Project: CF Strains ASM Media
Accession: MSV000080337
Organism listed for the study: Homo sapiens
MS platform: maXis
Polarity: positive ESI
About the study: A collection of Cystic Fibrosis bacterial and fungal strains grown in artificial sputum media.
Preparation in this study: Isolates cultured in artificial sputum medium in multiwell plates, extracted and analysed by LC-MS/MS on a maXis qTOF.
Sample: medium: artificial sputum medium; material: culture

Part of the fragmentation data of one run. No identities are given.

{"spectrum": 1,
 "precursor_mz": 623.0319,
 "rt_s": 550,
 "peak_mz": [155.1776,186.1198,204.9720,221.1422,228.9820,264.2674,265.2719,279.1971,283.2808,381.2978,387.3728,540.0114,586.5986,590.8285,619.4227,621.3582,621.4131,623.0374],
 "I": [2469,2311,1906,1844,2187,6342,2406,1937,1875,3094,2000,2687,1844,2156,1813,4656,2249,10000]}

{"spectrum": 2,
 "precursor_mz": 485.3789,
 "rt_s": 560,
 "peak_mz": [120.0060,125.0712,163.1467,175.0195,184.8931,197.1141,223.0616,243.0152,261.1343,283.7926,303.1078,313.9418,351.8900,354.3292,369.3284,378.3372,442.3370,485.3780],
 "I": [1334,897,1255,1235,1096,1116,1016,996,876,1215,976,757,856,1255,1135,1116,936,10000]}

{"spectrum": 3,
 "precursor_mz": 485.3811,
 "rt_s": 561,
 "peak_mz": [102.0934,162.1327,165.1587,173.1338,185.0878,215.1644,254.0423,254.8191,256.1663,260.1651,264.2627,365.3813,417.2589,447.2841,459.0307,466.3080,483.3390,485.3782],
 "I": [1620,1188,1123,842,1317,1620,994,713,691,648,864,1123,670,1231,1058,1361,1361,10000]}

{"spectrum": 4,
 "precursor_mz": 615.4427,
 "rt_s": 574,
 "peak_mz": [89.0611,115.9599,120.0976,144.0675,161.0413,166.0901,220.9412,227.1298,267.1338,283.2674,288.1953,347.1372,403.2004,611.8912,612.6093,613.3597,613.5396,615.4442],
 "I": [874,688,845,1074,845,1046,917,717,759,817,788,774,702,788,673,903,688,10000]}

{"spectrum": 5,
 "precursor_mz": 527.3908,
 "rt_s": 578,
 "peak_mz": [107.0902,118.0823,137.0567,184.8878,211.1306,218.8689,237.2154,267.2344,299.0037,311.2219,311.3060,339.3518,354.8423,411.2753,415.2921,489.3715,524.6093,527.3928],
 "I": [1378,1118,1099,1248,969,1248,1118,950,1006,912,950,1136,1043,1210,1118,950,1769,10000]}

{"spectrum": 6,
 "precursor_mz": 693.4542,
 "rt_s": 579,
 "peak_mz": [98.9803,205.1940,211.0952,221.1185,228.0864,260.1588,283.2506,284.8151,415.2394,437.2131,505.3485,506.3572,538.6569,647.4374,691.2957,691.4780,691.5110,693.4512],
 "I": [1364,1545,2477,1932,1387,1409,1522,1455,1340,1932,2932,2228,1886,1432,1387,1909,3682,10000]}

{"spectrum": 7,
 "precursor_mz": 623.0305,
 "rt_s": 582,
 "peak_mz": [217.1370,252.2756,264.2688,282.2786,294.0946,298.1623,393.9602,455.9848,469.3218,480.0101,540.0084,541.0165,558.0154,604.5958,619.4176,620.3748,621.3721,623.0300],
 "I": [1995,3463,10000,4251,2021,2677,2677,3516,2388,2072,8716,2309,5931,2072,2205,2126,3228,4856]}

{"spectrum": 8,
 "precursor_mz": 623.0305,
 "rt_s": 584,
 "peak_mz": [119.0801,247.9954,252.2722,264.2706,265.2679,280.1545,310.1634,310.3455,413.9763,457.9878,477.9913,509.9564,540.0026,540.9999,558.0096,619.4319,621.4449,623.0306],
 "I": [2333,2620,3450,9267,3324,2396,2301,2268,2333,2428,5208,2683,8564,3450,5815,2652,2780,10000]}

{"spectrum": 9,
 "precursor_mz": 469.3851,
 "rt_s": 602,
 "peak_mz": [102.0894,116.0540,120.0810,134.0917,214.2556,215.1440,238.1560,258.2193,263.2006,279.1570,287.1883,292.8484,307.3517,388.8708,425.2759,461.4828,466.5398,469.3861],
 "I": [375,381,322,387,445,293,363,305,340,322,293,375,562,322,422,305,299,10000]}

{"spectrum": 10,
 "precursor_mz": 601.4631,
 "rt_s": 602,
 "peak_mz": [105.0672,178.1683,197.1895,231.2010,243.1547,246.1395,250.2325,267.2667,283.2726,298.3095,337.3551,422.2641,447.6794,562.4614,572.5621,598.6473,599.4522,601.4628],
 "I": [977,958,977,941,1356,1031,1121,1085,1085,977,1049,958,1049,1193,1049,977,1248,10000]}

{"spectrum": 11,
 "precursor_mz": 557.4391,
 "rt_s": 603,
 "peak_mz": [157.0627,190.9507,229.1985,262.2889,281.2668,284.8184,304.2580,338.3418,388.2416,442.2202,449.2624,463.3724,513.3424,554.5615,555.3608,555.4733,555.8809,557.4371],
 "I": [751,623,670,716,728,589,612,623,623,612,728,681,658,924,635,646,670,10000]}

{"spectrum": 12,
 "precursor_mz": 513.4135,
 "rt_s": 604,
 "peak_mz": [125.8394,143.0171,144.1056,177.0848,256.2601,272.1506,282.2744,295.1098,316.9818,334.8116,342.3096,345.8974,363.8139,401.2249,471.7843,473.3572,495.4365,513.4117],
 "I": [411,498,482,443,1067,530,601,411,514,482,474,458,506,545,458,419,553,10000]}

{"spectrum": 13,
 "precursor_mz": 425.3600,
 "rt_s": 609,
 "peak_mz": [121.0972,163.1163,173.1326,186.1087,254.2546,261.1440,270.7782,282.2710,285.9668,297.0577,303.2775,324.3285,355.2241,368.3244,405.4144,406.3435,423.3330,425.3599],
 "I": [388,410,289,296,372,312,509,319,281,281,296,479,319,312,365,319,289,10000]}

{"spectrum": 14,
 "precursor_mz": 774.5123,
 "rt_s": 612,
 "peak_mz": [87.0465,106.9708,184.0734,185.0797,250.1476,277.1166,295.2857,332.1398,334.1535,360.2358,376.1713,441.2942,504.3384,602.3602,714.4995,715.5094,772.4968,774.5171],
 "I": [1547,1307,2222,1372,1351,1220,1416,1351,1460,1482,1263,1220,1329,1416,1547,1329,1830,10000]}

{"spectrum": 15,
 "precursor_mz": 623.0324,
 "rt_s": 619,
 "peak_mz": [116.0776,125.9961,144.1748,227.9873,264.2683,282.2784,337.1668,387.2318,413.9840,415.9721,457.9838,475.9989,477.9887,540.0015,541.0096,619.6090,620.3749,623.0306],
 "I": [2443,2517,2481,2443,10000,2481,2555,2629,3258,4517,2481,2481,3037,6667,3406,2850,2704,3406]}

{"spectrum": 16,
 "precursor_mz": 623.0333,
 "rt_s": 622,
 "peak_mz": [96.0808,151.0698,165.1308,175.1644,204.0878,264.2654,264.8255,278.8153,329.9519,372.0231,393.9695,413.9747,455.9920,477.9883,540.0050,558.0126,619.5959,623.0270],
 "I": [3226,3495,3226,3495,3280,8548,3333,3387,3548,3333,4140,4677,5323,6720,6129,6452,3280,10000]}

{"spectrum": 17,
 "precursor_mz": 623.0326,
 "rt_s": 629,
 "peak_mz": [109.0303,163.1136,167.9987,184.8903,264.2675,268.3009,269.9372,405.1979,423.2897,452.1779,477.9945,537.6555,539.8517,540.0024,541.0282,606.6595,621.3734,623.0372],
 "I": [2605,2466,2569,2500,4097,2605,3161,2257,2083,2222,2397,2153,2500,3681,2466,2466,5072,10000]}

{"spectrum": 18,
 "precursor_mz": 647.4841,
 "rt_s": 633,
 "peak_mz": [166.1593,190.0920,195.1405,207.0376,217.0904,239.0897,252.2734,262.2512,264.2701,282.2794,435.3499,437.3680,508.4138,547.4678,590.5338,645.3548,645.4720,647.4852],
 "I": [1406,1202,1293,1315,1383,1428,1247,2109,7100,1315,1315,1224,1655,1224,1224,1361,1315,10000]}

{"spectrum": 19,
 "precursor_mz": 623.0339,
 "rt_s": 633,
 "peak_mz": [118.9457,190.9041,252.3016,264.2660,302.8347,357.0175,381.8021,513.5544,539.9974,559.2560,565.5447,567.3188,580.3441,619.3699,620.3666,620.4195,621.4290,623.0287],
 "I": [2914,2965,3114,9347,3014,3165,3065,3165,3467,3316,2914,4069,2914,4069,4673,4269,10000,8490]}

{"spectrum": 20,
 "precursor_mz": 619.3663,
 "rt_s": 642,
 "peak_mz": [105.9864,181.9429,205.1059,264.2629,270.9782,274.9323,281.3238,284.8154,292.1893,352.8683,354.2775,413.9789,427.3247,435.3047,477.9861,479.1187,559.5066,619.3666],
 "I": [1637,1481,1637,2390,1792,1428,1610,1455,1637,1455,1688,1559,1584,1506,1870,1637,4104,10000]}

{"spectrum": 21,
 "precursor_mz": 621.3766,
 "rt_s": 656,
 "peak_mz": [90.0943,191.9519,193.0551,263.1963,264.2628,311.2884,313.1822,314.1857,319.2118,340.3705,416.9830,423.2616,475.9991,540.0126,553.3858,554.3924,555.3876,619.3645],
 "I": [1411,1349,1183,2905,2220,1328,10000,3984,1245,1411,1287,1411,2593,1598,9355,4709,1328,7197]}

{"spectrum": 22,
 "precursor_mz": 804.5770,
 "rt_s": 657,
 "peak_mz": [99.0851,118.0866,126.0892,167.0495,270.1423,272.1659,273.1643,274.1805,275.1429,275.1825,276.1590,277.1636,313.1816,314.1815,345.2065,554.3943,659.5057,801.5568],
 "I": [693,590,600,859,839,3137,600,10000,818,4080,2102,931,849,569,590,704,600,611]}

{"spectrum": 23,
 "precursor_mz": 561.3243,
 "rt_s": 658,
 "peak_mz": [105.0002,160.0389,184.8879,189.0055,263.0139,282.2811,285.1005,310.3065,327.0869,347.1410,457.2740,503.1656,515.3116,555.6892,558.5748,559.3777,559.5169,561.3249],
 "I": [1293,1102,1356,1123,1123,3455,1123,3813,1293,1440,1080,1356,3560,1250,1208,6460,10000,5825]}

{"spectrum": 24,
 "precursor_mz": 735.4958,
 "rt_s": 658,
 "peak_mz": [150.0619,159.0697,164.0092,184.0742,185.1042,193.0842,207.1235,221.0872,239.0888,239.2374,274.1755,275.1761,335.2012,553.3818,569.3884,732.4349,733.4565,735.4848],
 "I": [2111,2422,2492,5087,2354,4397,4187,3185,3253,2077,2250,4258,2077,5781,4533,7544,6681,10000]}

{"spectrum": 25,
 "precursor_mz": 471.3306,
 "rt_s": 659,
 "peak_mz": [161.0969,172.8570,203.1888,224.1589,241.2155,244.9780,314.3299,314.8270,320.7839,368.3403,373.1860,399.8985,425.2807,444.1373,469.3012,469.3873,469.4648,471.3274],
 "I": [1449,1240,924,1282,778,1113,693,756,924,1198,798,1050,735,861,1093,1008,756,10000]}

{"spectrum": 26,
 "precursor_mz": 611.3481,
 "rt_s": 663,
 "peak_mz": [87.0465,135.8769,146.9809,178.1205,225.0702,227.0907,237.2213,302.1500,311.2953,313.1794,314.1855,315.1768,497.3097,553.3881,554.3909,555.3943,608.4910,609.3377],
 "I": [966,966,784,911,911,1008,869,1050,1064,9580,3208,1443,897,10000,2423,1093,826,2661]}

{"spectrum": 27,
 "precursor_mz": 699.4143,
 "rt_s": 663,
 "peak_mz": [87.0483,133.0850,157.1274,166.1003,166.1310,167.1034,184.0705,307.1496,312.1762,313.1780,317.1304,341.1556,346.2967,531.4148,646.3531,660.9868,663.5292,699.4135],
 "I": [1232,1252,1338,2399,1381,1656,3333,1189,1252,1210,1316,1232,1592,1508,1232,1381,1232,10000]}

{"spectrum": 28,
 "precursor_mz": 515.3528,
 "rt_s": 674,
 "peak_mz": [150.0648,176.0309,228.2605,230.2529,257.2747,260.1588,279.8018,283.0698,283.2684,284.2684,284.3153,411.2708,426.8010,469.3091,471.2188,471.3698,496.3306,515.3516],
 "I": [1200,1458,1371,1771,1943,1315,1515,1486,3000,1686,1943,1371,1285,1285,1257,1543,1200,10000]}

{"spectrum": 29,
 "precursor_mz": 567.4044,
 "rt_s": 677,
 "peak_mz": [224.2334,264.2679,282.2772,283.2822,292.2675,299.3046,309.3230,310.3115,311.3108,313.1802,315.1799,327.1960,327.3402,328.2018,505.9656,564.5197,565.5106,567.4056],
 "I": [1666,4011,10000,1202,1260,2732,1744,4263,1609,2190,2325,2500,2520,1919,1202,1473,1570,2520]}

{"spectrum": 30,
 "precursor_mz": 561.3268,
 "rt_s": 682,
 "peak_mz": [115.1118,153.0556,185.8869,226.9501,281.2953,282.2767,292.0943,310.3045,320.2966,327.3290,346.1902,372.2115,468.4794,515.3210,529.5023,559.3809,559.5159,561.3214],
 "I": [1469,1697,1367,1417,1494,2025,1697,5088,1570,1417,1646,1747,1393,2480,1494,5112,6558,10000]}

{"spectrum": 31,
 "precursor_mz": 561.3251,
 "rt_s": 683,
 "peak_mz": [124.0818,138.8920,169.0532,184.8933,205.0887,247.1294,272.7053,274.1812,309.3172,369.2295,422.2319,449.2838,515.3198,516.3242,541.3595,559.3819,559.5208,561.3232],
 "I": [1241,1818,1663,1153,1951,1552,1331,1309,1175,1442,1153,2417,1597,1486,1175,8359,5278,10000]}

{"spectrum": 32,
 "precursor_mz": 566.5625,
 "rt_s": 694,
 "peak_mz": [175.0301,225.0672,241.0114,253.0137,253.2667,264.2682,265.2752,268.2654,282.1809,282.2790,296.1095,299.3199,309.3268,310.3080,327.2024,327.3412,519.7169,564.5093],
 "I": [1498,1344,1101,1542,1101,5200,1366,1079,1476,10000,1278,1101,1234,4338,1454,2092,1256,2048]}

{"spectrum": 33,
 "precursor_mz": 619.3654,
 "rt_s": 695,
 "peak_mz": [95.0761,97.0634,100.0153,153.0504,179.1062,205.0744,247.9393,264.0270,264.2694,328.3145,536.5045,540.0069,541.0170,562.5042,574.3671,616.5811,617.4778,619.3668],
 "I": [1863,1683,1658,1428,1377,1428,1353,1428,2654,1377,1428,3215,1632,1608,1428,1531,2449,10000]}

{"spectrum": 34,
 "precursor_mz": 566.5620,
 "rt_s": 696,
 "peak_mz": [102.9853,126.1405,236.2379,264.2687,281.3074,282.2805,283.2825,293.3183,299.3058,309.3274,310.3081,312.3276,327.3359,328.3363,427.1518,548.5894,564.0189,564.5139],
 "I": [1239,1324,2094,3804,2971,4937,2585,1196,2842,2820,10000,1731,3418,1218,1239,1239,1304,1646]}

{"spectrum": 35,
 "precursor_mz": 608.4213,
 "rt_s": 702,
 "peak_mz": [163.0024,226.0409,226.9115,310.3165,313.2725,327.3146,371.1576,435.7571,474.2841,510.7121,533.1129,554.4348,569.5044,594.8708,605.3900,605.6436,606.3776,608.4196],
 "I": [263,217,236,335,254,263,276,294,317,231,227,222,227,227,249,245,272,10000]}

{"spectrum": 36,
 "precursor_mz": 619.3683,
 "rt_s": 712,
 "peak_mz": [155.1158,309.9539,353.2304,353.9668,363.1851,365.1577,423.9780,427.3409,434.2931,443.1658,545.4930,562.9762,599.4071,603.5266,617.2776,617.4424,617.5889,619.3640],
 "I": [1061,1163,1143,1266,1061,980,1122,1183,1306,1143,1510,1143,1204,1000,1000,1571,1082,10000]}

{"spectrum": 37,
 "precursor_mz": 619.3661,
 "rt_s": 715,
 "peak_mz": [113.0923,158.1958,158.9643,222.9757,255.2351,269.9318,286.1855,321.0685,335.0336,365.2486,398.2977,451.5533,491.3052,539.9956,546.8539,573.3697,594.4141,619.3658],
 "I": [1028,922,1755,1188,958,869,886,1028,958,1277,922,833,1082,940,833,905,975,10000]}

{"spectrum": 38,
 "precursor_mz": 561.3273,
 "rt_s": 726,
 "peak_mz": [133.0651,162.9949,241.9913,264.0890,266.9297,280.2516,310.3111,325.3164,327.3389,438.1924,457.3343,515.3143,530.6879,546.4972,546.9202,559.3813,559.5149,561.3228],
 "I": [1143,878,1000,919,1306,980,980,959,959,1041,939,3245,1122,1041,1041,6431,2673,10000]}

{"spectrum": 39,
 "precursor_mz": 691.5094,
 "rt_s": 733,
 "peak_mz": [117.0907,184.0805,286.9930,288.9427,356.8708,359.8624,369.3591,465.3557,539.5983,551.4772,576.8751,577.3724,579.3947,580.3873,635.0593,668.9321,689.4877,691.5117],
 "I": [1755,1628,1755,1858,1476,1476,1755,1553,1527,1985,1476,2061,1985,1959,1603,2010,7432,10000]}

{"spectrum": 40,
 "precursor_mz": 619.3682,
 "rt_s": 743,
 "peak_mz": [90.9774,142.0871,147.0656,148.9398,210.1184,238.2548,248.9894,267.9991,283.2712,348.0606,415.0215,430.3383,595.8943,616.5845,617.3933,617.5057,617.6094,619.3674],
 "I": [1210,1404,1252,1317,1166,1447,1144,1469,1555,1361,1426,1296,1533,1663,1188,1188,1879,10000]}

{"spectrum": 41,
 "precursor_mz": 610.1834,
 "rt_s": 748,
 "peak_mz": [147.0665,149.0444,167.0533,221.0827,239.0975,266.9975,281.0543,282.0461,285.0095,287.0102,299.0625,355.0705,356.0685,357.0676,358.0675,400.9795,415.0381,418.9922],
 "I": [1569,2156,1343,3147,3096,1309,1946,1133,3826,1099,2642,10000,3130,2206,1191,1250,2064,2961]}

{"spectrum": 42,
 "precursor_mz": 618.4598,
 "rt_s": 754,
 "peak_mz": [82.9471,125.9909,145.9968,231.1072,233.1272,246.1581,249.0200,300.8416,352.8077,356.3262,455.9861,475.9943,501.4673,507.3559,560.5009,561.4981,615.5718,616.5882],
 "I": [1808,1432,1503,1409,1643,1361,1691,1267,1221,1361,1315,1315,1244,1526,10000,4624,1760,1338]}

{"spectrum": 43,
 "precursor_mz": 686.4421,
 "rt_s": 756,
 "peak_mz": [87.0465,117.0919,123.0409,181.0481,197.2062,218.0813,233.0818,261.1600,394.2336,449.4476,450.4596,539.5936,552.7497,554.5130,560.4987,561.5022,563.5104,644.4462],
 "I": [1165,1091,1165,1017,1072,1202,998,1146,1072,1017,998,1017,998,1053,10000,4658,1017,1294]}

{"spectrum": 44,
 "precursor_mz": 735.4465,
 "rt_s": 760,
 "peak_mz": [87.0447,120.9667,135.0025,164.0092,183.9969,184.0739,260.1685,371.1493,382.3965,560.3706,575.4990,597.4761,614.4654,618.3989,694.0109,695.4582,720.5002,735.4472],
 "I": [1694,1666,2000,3279,1389,4028,1611,1666,1444,1555,1666,2000,1500,1444,1417,1555,1694,10000]}

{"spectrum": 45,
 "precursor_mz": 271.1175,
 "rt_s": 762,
 "peak_mz": [92.0630,113.9925,133.0487,146.0592,147.0649,148.0843,156.0802,167.0700,172.0735,175.0625,175.0943,176.0671,186.0571,188.0702,189.0764,202.0849,211.0669,230.1396],
 "I": [976,1036,1652,2267,1727,1261,1021,1096,1006,10000,1141,1561,2057,1396,1382,1637,1141,1427]}

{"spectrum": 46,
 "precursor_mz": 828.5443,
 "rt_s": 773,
 "peak_mz": [51.9503,107.0656,124.0871,125.0714,162.1001,163.1292,165.1152,166.0976,167.1009,168.0933,168.1164,233.1733,234.1791,313.1891,371.1612,663.4432,664.4471,686.4443],
 "I": [643,703,1833,750,1083,667,1226,10000,3142,655,679,667,726,750,667,1047,809,631]}

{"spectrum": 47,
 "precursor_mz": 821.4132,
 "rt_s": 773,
 "peak_mz": [118.9719,156.0754,156.1404,158.0210,158.0940,158.1530,158.1902,159.0968,380.2426,426.0354,635.1104,685.3614,685.4370,685.4884,686.4394,687.4489,778.9688,819.6600],
 "I": [1122,1019,977,1559,2412,1206,2454,1227,1102,1019,1206,1102,10000,1185,5591,2703,1143,1248]}

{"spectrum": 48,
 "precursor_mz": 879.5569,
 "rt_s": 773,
 "peak_mz": [139.8237,206.1349,212.2038,213.1109,214.1163,215.0860,216.9193,217.1048,217.1433,218.1131,219.1126,293.1653,557.4810,591.4959,674.6263,685.4340,765.4958,815.4938],
 "I": [1047,1115,709,811,1030,760,1926,10000,693,2129,1081,693,845,794,828,828,895,743]}

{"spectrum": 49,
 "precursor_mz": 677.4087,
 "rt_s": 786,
 "peak_mz": [130.0868,148.9345,181.0747,216.9202,293.2905,310.2998,491.1446,495.2629,496.2661,551.3249,551.4251,552.3326,607.3890,608.3910,661.4616,663.4496,664.4505,677.4010],
 "I": [1076,918,1076,1205,875,889,875,9644,3228,8120,990,3301,10000,2037,875,7632,1951,3545]}

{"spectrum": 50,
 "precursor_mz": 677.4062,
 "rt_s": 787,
 "peak_mz": [211.1361,252.8807,331.0501,361.2248,439.2001,445.9018,495.2627,496.2747,551.3253,552.1327,552.3311,585.7026,607.3907,607.4632,608.3856,663.4504,664.4565,677.3995],
 "I": [815,789,775,946,1564,801,7568,1655,10000,841,2996,841,7637,986,1313,4849,2430,2391]}

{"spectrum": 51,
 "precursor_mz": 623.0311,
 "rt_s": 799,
 "peak_mz": [140.0681,142.0891,156.0479,191.9684,234.8485,270.0003,271.0924,280.9012,311.9797,331.9443,334.9244,353.8094,413.9846,455.9951,456.0715,540.0103,582.0814,623.0311],
 "I": [1851,2226,2467,2364,2329,1747,2500,1679,2193,1884,1919,1919,2090,2226,1851,5548,1747,10000]}

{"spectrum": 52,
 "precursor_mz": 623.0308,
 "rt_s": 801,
 "peak_mz": [117.9656,125.9910,184.0724,207.8735,214.9953,239.2279,306.2062,351.9609,393.9777,415.9632,418.7870,429.0887,437.0310,477.9862,540.0101,541.0060,620.3527,623.0311],
 "I": [2853,2686,2522,3059,2439,2190,2729,2936,2273,2150,2233,2150,2480,4793,4793,3306,2563,10000]}

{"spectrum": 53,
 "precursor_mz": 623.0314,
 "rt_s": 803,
 "peak_mz": [121.0251,209.9681,212.0471,232.9818,289.9472,325.9523,352.9425,373.7041,415.9896,444.1744,455.9860,475.9923,477.9846,478.9838,540.0036,541.0065,558.0145,623.0316],
 "I": [1310,1254,1235,1272,2693,1235,1180,1292,2583,1476,2066,5238,3136,1513,10000,1605,2563,8206]}
